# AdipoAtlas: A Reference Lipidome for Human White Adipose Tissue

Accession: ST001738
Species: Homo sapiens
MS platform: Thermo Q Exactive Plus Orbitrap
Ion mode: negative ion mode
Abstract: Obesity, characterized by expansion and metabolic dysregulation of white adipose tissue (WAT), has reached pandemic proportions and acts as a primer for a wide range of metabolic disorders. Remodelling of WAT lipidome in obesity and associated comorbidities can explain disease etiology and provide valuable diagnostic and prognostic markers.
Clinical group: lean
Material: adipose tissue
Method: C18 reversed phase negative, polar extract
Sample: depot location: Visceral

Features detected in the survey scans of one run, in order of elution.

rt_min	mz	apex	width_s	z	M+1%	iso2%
13.82	515.897	5.8e4	81	-	-	-
13.82	574.848	4.2e4	58	-	-	-
13.83	175.969	3.7e4	60	-	-	-
13.87	216.937	7.1e4	25	-	-	-
13.88	236.759	3.8e4	46	-	-	-
13.88	323.909	3.8e4	70	-	-	-
13.91	594.854	4.9e4	73	-	-	-
13.92	168.836	3.6e4	51	-	-	-
13.93	306.919	4.1e5	154	1	6	-
13.93	395.908	5.5e4	104	-	-	-
14.01	500.852	3.9e4	73	-	-	-
14.01	430.860	3.4e4	54	-	-	-
14.03	646.405	7.6e4	9	1	27	-
14.04	430.928	1.3e5	153	1	17	-
14.04	451.292	1.2e5	30	-	-	-
14.04	609.170	8.3e4	12	-	-	-
14.05	629.415	2.1e5	9	1	36	10
14.05	619.386	1.1e5	10	1	37	38
14.05	259.933	6.3e4	94	-	-	-
14.05	655.430	6.1e4	11	-	-	-
14.05	327.921	4.5e4	76	-	-	-
14.05	356.888	3.9e4	85	-	-	-
14.08	607.422	4.5e4	11	-	-	-
14.08	769.502	4.3e4	17	1	45	-
14.09	583.884	4.5e4	76	-	-	-
14.10	170.944	8.4e4	120	-	-	-
14.14	312.875	5.6e4	91	-	-	-
14.17	332.922	9.5e4	153	-	-	-
14.18	308.916	1.3e5	153	-	-	-
14.18	216.937	6.7e4	8	-	-	-
14.20	520.910	4.0e5	147	-	-	-
14.21	360.974	3.4e4	94	-	-	-
14.25	384.935	7.7e5	190	-	-	-
14.25	514.893	5.3e5	149	-	-	-
14.25	504.864	1.4e5	89	-	-	-
14.25	401.925	5.7e4	109	-	-	-
14.25	167.837	4.2e4	55	-	-	-
14.26	240.929	1.2e5	154	-	-	-
14.26	646.856	6.7e4	75	-	-	-
14.26	298.887	5.5e4	64	-	-	-
